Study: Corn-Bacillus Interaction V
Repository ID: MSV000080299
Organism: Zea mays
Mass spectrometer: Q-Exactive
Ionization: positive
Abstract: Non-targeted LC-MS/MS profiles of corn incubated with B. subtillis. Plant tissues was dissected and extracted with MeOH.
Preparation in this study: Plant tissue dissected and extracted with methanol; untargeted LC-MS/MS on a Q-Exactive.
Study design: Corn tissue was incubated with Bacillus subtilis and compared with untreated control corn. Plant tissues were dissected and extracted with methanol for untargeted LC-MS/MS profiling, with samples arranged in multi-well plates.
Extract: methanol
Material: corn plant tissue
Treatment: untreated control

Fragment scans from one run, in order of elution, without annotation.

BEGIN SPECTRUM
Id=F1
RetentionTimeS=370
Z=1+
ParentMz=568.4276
m/z | intensité
----- | -----
81.0710 | 0.416
93.0711 | 0.398
95.0868 | 0.468
105.0714 | 0.562
107.0870 | 0.526
109.1028 | 0.359
119.0873 | 1.000
121.1030 | 0.583
133.1032 | 0.577
143.0878 | 0.363
145.1034 | 0.894
157.1038 | 0.532
159.1195 | 0.466
171.1197 | 0.419
END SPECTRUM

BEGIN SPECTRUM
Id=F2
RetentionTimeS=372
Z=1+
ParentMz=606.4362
m/z | intensité
----- | -----
95.0864 | 0.070
192.0683 | 0.083
217.1258 | 0.063
276.1594 | 0.319
277.1673 | 0.067
304.1538 | 0.208
322.1649 | 1.000
323.1680 | 0.215
434.2901 | 0.279
435.2925 | 0.106
495.2788 | 0.081
546.4279 | 0.075
547.2684 | 0.115
606.4347 | 0.108
END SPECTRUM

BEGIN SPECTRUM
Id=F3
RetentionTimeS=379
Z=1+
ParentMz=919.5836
m/z | intensité
----- | -----
507.2371 | 0.135
535.2473 | 0.096
567.2712 | 0.088
581.2791 | 0.710
582.2815 | 0.306
594.2600 | 0.078
595.2534 | 0.132
608.2734 | 0.105
609.2727 | 0.332
610.2711 | 0.156
640.2897 | 0.385
641.2983 | 1.000
642.3004 | 0.445
919.5941 | 0.590
END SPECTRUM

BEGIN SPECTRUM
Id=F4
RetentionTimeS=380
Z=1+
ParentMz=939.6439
m/z | intensité
----- | -----
525.2243 | 0.167
527.2161 | 0.128
556.2018 | 0.131
591.2663 | 0.102
592.2797 | 0.195
601.2380 | 0.285
601.3290 | 0.823
602.2422 | 0.317
602.3318 | 0.406
603.2325 | 0.233
660.3322 | 0.281
661.3398 | 1.000
662.3430 | 0.456
939.6365 | 0.638
END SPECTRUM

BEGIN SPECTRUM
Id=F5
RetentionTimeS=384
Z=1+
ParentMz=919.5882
m/z | intensité
----- | -----
504.2506 | 0.155
507.2375 | 0.127
566.2505 | 0.130
567.2589 | 0.123
580.2713 | 0.122
581.2780 | 0.684
582.2804 | 0.283
595.2665 | 0.101
609.2712 | 0.266
640.2878 | 0.377
641.2979 | 1.000
642.3014 | 0.383
887.5757 | 0.103
919.5923 | 0.666
END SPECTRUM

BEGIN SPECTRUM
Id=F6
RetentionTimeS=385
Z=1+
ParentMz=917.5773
m/z | intensité
----- | -----
503.2442 | 1.000
504.2483 | 0.378
521.2568 | 0.358
552.2753 | 0.336
565.2449 | 0.650
579.2601 | 0.834
580.2659 | 0.417
581.2775 | 0.572
607.2551 | 0.440
609.2712 | 0.338
639.2824 | 0.695
640.2866 | 0.560
641.2964 | 0.608
917.5742 | 0.347
END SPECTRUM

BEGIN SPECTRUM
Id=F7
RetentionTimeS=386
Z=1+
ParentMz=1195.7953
m/z | intensité
----- | -----
100.9866 | 0.067
265.3167 | 0.073
521.2668 | 0.069
533.2564 | 0.460
534.2653 | 0.104
537.2540 | 0.095
549.2501 | 1.000
550.2537 | 0.763
565.2874 | 0.068
593.2849 | 0.239
594.2919 | 0.071
609.2803 | 0.146
917.5068 | 0.087
918.5149 | 0.110
END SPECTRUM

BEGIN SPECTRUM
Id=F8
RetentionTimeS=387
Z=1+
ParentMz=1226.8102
m/z | intensité
----- | -----
203.1068 | 0.131
219.1020 | 0.037
219.1747 | 0.079
259.1693 | 1.000
260.1726 | 0.155
END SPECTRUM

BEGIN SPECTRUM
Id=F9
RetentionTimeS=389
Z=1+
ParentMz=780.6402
m/z | intensité
----- | -----
81.0701 | 0.063
93.0710 | 0.043
95.0856 | 0.048
119.0857 | 0.042
121.1014 | 0.048
184.0735 | 0.339
245.2301 | 0.042
250.2533 | 0.069
262.2529 | 1.000
263.2565 | 0.218
280.2628 | 0.071
600.5734 | 0.146
601.5767 | 0.082
602.5860 | 0.044
END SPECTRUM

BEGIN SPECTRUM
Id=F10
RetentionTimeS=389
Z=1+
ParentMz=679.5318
m/z | intensité
----- | -----
279.1336 | 0.792
335.1967 | 0.789
353.2074 | 0.385
391.2599 | 0.976
437.1879 | 0.350
439.2027 | 0.337
465.3325 | 1.000
466.3353 | 0.373
493.2491 | 0.473
495.2653 | 0.561
549.3123 | 0.619
605.3777 | 0.528
661.4382 | 0.391
679.5293 | 0.415
END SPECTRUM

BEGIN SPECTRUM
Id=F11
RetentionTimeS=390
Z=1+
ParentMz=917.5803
m/z | intensité
----- | -----
465.2288 | 0.304
503.2446 | 1.000
504.2488 | 0.380
521.2556 | 0.322
552.2733 | 0.272
565.2447 | 0.640
566.2479 | 0.276
579.2615 | 0.703
580.2640 | 0.331
581.2769 | 0.246
607.2549 | 0.393
639.2819 | 0.561
640.2854 | 0.335
885.5537 | 0.292
END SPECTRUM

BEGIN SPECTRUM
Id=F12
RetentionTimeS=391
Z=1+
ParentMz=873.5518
m/z | intensité
----- | -----
461.1964 | 0.079
462.2139 | 0.071
463.2117 | 0.070
534.2626 | 0.062
535.2344 | 1.000
536.2378 | 0.383
537.2419 | 0.049
567.2708 | 0.034
593.2822 | 0.034
594.2482 | 0.250
595.2556 | 0.852
596.2595 | 0.319
597.2669 | 0.045
873.5540 | 0.317
END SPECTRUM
